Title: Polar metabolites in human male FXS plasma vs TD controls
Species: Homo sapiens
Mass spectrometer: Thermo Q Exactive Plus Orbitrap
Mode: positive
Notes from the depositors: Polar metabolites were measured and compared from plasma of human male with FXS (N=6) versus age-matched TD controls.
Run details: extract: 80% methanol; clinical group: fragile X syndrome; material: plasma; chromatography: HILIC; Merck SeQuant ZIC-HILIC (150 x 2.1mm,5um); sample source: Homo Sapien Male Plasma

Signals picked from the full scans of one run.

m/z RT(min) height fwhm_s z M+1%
342.263 2.35 8.4e5 9 1 21
224.037 2.35 5.2e5 9 - -
104.107 2.38 7.3e6 16 - -
512.334 2.38 2.7e6 9 1 28
316.248 2.40 3.7e6 7 1 18
526.264 2.40 1.9e6 7 1 32
463.232 2.40 8.3e5 7 1 26
184.060 2.40 5.3e5 9 - -
314.232 2.43 3.9e6 7 1 18
302.196 2.43 1.9e6 9 1 15
380.255 2.43 8.7e5 7 1 17
239.148 2.43 7.7e5 7 - -
248.131 2.43 6.2e5 6 - -
288.216 2.45 2.7e6 7 1 15
310.201 2.45 1.1e6 7 1 22
195.113 2.45 9.1e5 9 - -
239.139 2.45 7.2e5 16 1 13
300.216 2.45 4.8e5 7 - -
312.216 2.45 4.7e5 6 - -
185.128 2.47 6.1e6 14 1 9
126.091 2.47 1.1e6 14 - -
520.508 2.47 7.5e5 40 1 43
125.107 2.50 4.9e5 16 - -
195.122 2.52 8.4e5 16 - -
104.107 2.54 1.6e7 10 1 6
86.097 2.54 5.7e6 53 1 6
286.201 2.54 1.7e6 26 1 17
194.084 2.54 8.4e5 138 - -
119.090 2.54 6.8e5 11 - -
114.091 2.57 1.4e7 13 1 7
247.166 2.57 5.7e5 27 1 15
124.087 2.59 2.9e6 29 - -
95.061 2.59 7.0e5 20 1 7
122.081 2.62 1.0e7 131 - -
104.107 2.64 1.3e7 20 - -
123.055 2.64 3.6e6 11 - -
100.076 2.71 7.1e6 4 - -
123.055 2.76 3.5e6 11 - -
141.102 2.76 6.2e5 57 - -
90.092 2.78 8.9e5 83 - -
130.159 2.81 9.6e5 22 - -
151.096 2.81 6.5e5 16 - -
239.106 2.81 5.2e5 144 - -
100.076 2.83 2.4e7 10 1 6
123.085 2.83 5.1e5 128 - -
104.071 2.86 1.8e6 134 - -
127.123 2.95 9.5e5 42 - -
265.118 3.02 1.2e6 36 1 14
127.087 3.02 5.4e5 72 - -
123.055 3.07 4.0e6 14 - -
124.087 3.07 1.6e6 10 - -
202.180 3.10 1.8e6 23 1 12
79.022 3.14 5.7e5 16 - -
119.090 3.17 6.4e5 56 - -
86.060 3.17 5.3e5 49 - -
123.055 3.19 5.7e6 32 1 8
104.107 3.24 1.2e7 24 - -
154.050 3.24 9.4e5 14 1 6
95.061 3.24 7.3e5 52 - -
177.066 3.24 4.7e5 14 1 12
88.076 3.26 4.7e6 9 - -
130.159 3.26 9.3e5 10 - -
160.097 3.26 5.6e5 19 - -
86.060 3.29 9.4e5 19 - -
190.086 3.29 6.9e5 17 1 11
130.065 3.29 5.3e5 12 1 11
91.055 3.33 8.8e5 43 1 9
179.126 3.36 4.7e6 66 1 5
153.066 3.38 9.8e6 16 1 8
144.982 3.41 1.5e6 121 - -
130.159 3.41 9.3e5 19 - -
146.980 3.41 6.2e5 127 - -
104.118 3.41 4.7e5 60 - -
178.122 3.43 3.9e7 66 - -
246.170 3.43 1.3e6 27 - -
130.086 3.43 5.7e5 20 - -
88.076 3.48 5.1e6 14 - -
74.097 3.48 2.2e6 79 - -
168.069 3.48 2.2e6 148 - -
206.025 3.48 1.1e6 118 - -
127.123 3.50 1.4e6 49 - -
91.055 3.50 8.1e5 26 - -
140.118 3.55 7.8e5 91 1 10
88.076 3.60 5.1e6 7 - -
104.118 3.60 5.2e5 26 - -
130.159 3.69 8.3e5 17 - -
157.170 3.69 5.7e5 32 - -
127.087 3.69 4.9e5 9 - -
123.055 3.79 3.7e6 43 - -
142.086 3.79 2.1e6 19 1 9
134.060 3.79 4.8e5 13 - -
169.061 3.89 2.4e6 24 1 11
127.087 3.91 5.3e5 14 - -
88.076 3.98 5.0e6 9 - -
150.112 3.98 2.7e6 22 1 7
130.159 3.98 8.5e5 12 - -
105.102 4.01 3.3e6 75 - -
127.123 4.03 1.2e6 12 - -
232.154 4.05 3.0e6 24 1 12
104.118 4.05 5.5e5 9 - -
104.107 4.10 8.0e6 9 - -
130.159 4.17 9.3e5 12 - -
127.087 4.17 5.6e5 17 - -
276.195 4.25 7.3e5 175 - -
127.123 4.27 1.4e6 20 1 8
134.027 4.27 7.1e5 13 - -
136.062 4.29 7.1e6 197 - -
104.107 4.34 1.2e7 53 - -
113.107 4.34 2.1e6 106 - -
250.051 4.34 7.8e5 105 1 9
105.102 4.37 3.7e6 23 - -
72.081 4.37 7.0e5 138 - -
88.076 4.39 5.2e6 22 - -
214.082 4.39 9.1e5 17 1 9
74.097 4.44 2.8e6 58 - -
74.097 4.58 3.0e6 7 - -
105.102 4.58 2.3e6 10 - -
114.078 4.61 5.6e5 16 - -
86.097 4.63 2.8e6 7 - -
114.062 4.63 2.1e6 10 - -
173.092 4.63 8.8e5 29 1 15
114.061 4.63 6.4e5 10 - -
227.125 4.65 1.2e7 14 1 9
136.048 4.65 2.5e6 17 - -
114.066 4.68 3.1e8 17 1 4
218.138 4.68 8.7e6 19 1 10
115.063 4.68 3.3e6 16 1 6
124.087 4.68 3.3e6 98 - -
171.076 4.68 2.7e6 17 1 7
113.108 4.68 1.8e6 16 - -
166.072 4.68 1.2e6 23 - -
127.123 4.68 1.2e6 20 - -
247.166 4.68 5.6e5 151 - -
88.076 4.70 3.7e6 9 - -
114.070 4.73 1.4e6 16 1 13
114.059 4.73 5.0e5 14 - -
114.074 4.73 5.0e5 19 - -
114.055 4.73 4.9e5 13 - -
121.084 4.75 1.7e6 6 - -
152.022 4.75 9.9e5 21 - -
215.139 4.77 5.6e5 16 - -
103.054 4.82 1.7e6 9 1 9
175.107 4.82 1.4e6 17 1 8
126.101 4.82 1.3e6 13 - -
166.086 4.84 2.7e7 14 1 10
120.081 4.84 2.5e7 14 1 9
172.106 4.84 1.6e6 14 - -
118.065 4.84 7.9e5 16 1 9
210.050 4.84 5.5e5 16 1 10
144.081 4.84 5.3e5 13 - -
113.107 4.87 2.2e6 17 - -
138.102 4.87 1.2e6 98 - -
158.117 4.87 6.9e5 17 1 7
127.087 4.87 5.9e5 39 - -
241.154 4.87 5.1e5 24 1 19
140.118 4.89 1.0e6 60 - -
130.159 4.89 9.4e5 40 - -
229.154 4.92 3.0e6 19 1 12
90.092 4.92 8.7e5 88 - -
88.076 4.94 6.5e6 14 - -
141.066 4.99 4.0e6 17 1 7
74.097 4.99 3.8e6 24 - -
194.102 4.99 1.9e6 165 1 8
161.128 4.99 9.2e5 17 1 9
73.077 4.99 5.0e5 119 - -
123.055 5.01 3.0e6 30 - -
95.061 5.01 1.1e6 34 - -
140.118 5.01 1.0e6 10 - -
112.087 5.01 6.7e5 188 1 8
180.138 5.01 5.0e5 63 1 17
122.081 5.04 8.6e6 66 - -
138.102 5.04 1.2e6 10 - -
159.028 5.06 7.6e5 19 - -
137.046 5.08 4.5e6 13 1 5
74.097 5.11 3.8e6 6 - -
131.118 5.11 1.6e6 254 - -
72.081 5.11 1.1e6 39 - -
127.087 5.11 6.5e5 7 - -
104.107 5.13 8.5e6 6 - -
90.092 5.15 8.2e5 9 - -
86.097 5.18 7.5e6 11 - -
148.097 5.18 9.5e5 16 1 8
130.159 5.18 9.4e5 11 1 12
126.103 5.18 5.5e5 26 - -
86.097 5.27 1.1e7 7 - -
286.128 5.30 2.5e6 19 1 15
209.092 5.30 8.4e5 17 - -
146.060 5.30 7.9e5 16 - -
76.076 5.30 5.4e5 6 - -
132.102 5.32 2.4e7 29 1 0
144.102 5.32 2.3e7 17 1 0
133.105 5.32 1.6e6 16 1 3
145.105 5.35 1.8e6 17 1 7
95.061 5.35 1.2e6 11 - -
90.092 5.35 1.1e6 11 - -
139.119 5.35 6.9e5 10 - -
127.087 5.35 6.6e5 11 - -
76.076 5.39 6.7e6 6 - -
124.087 5.44 6.1e6 21 1 8
168.077 5.44 1.8e6 16 1 8
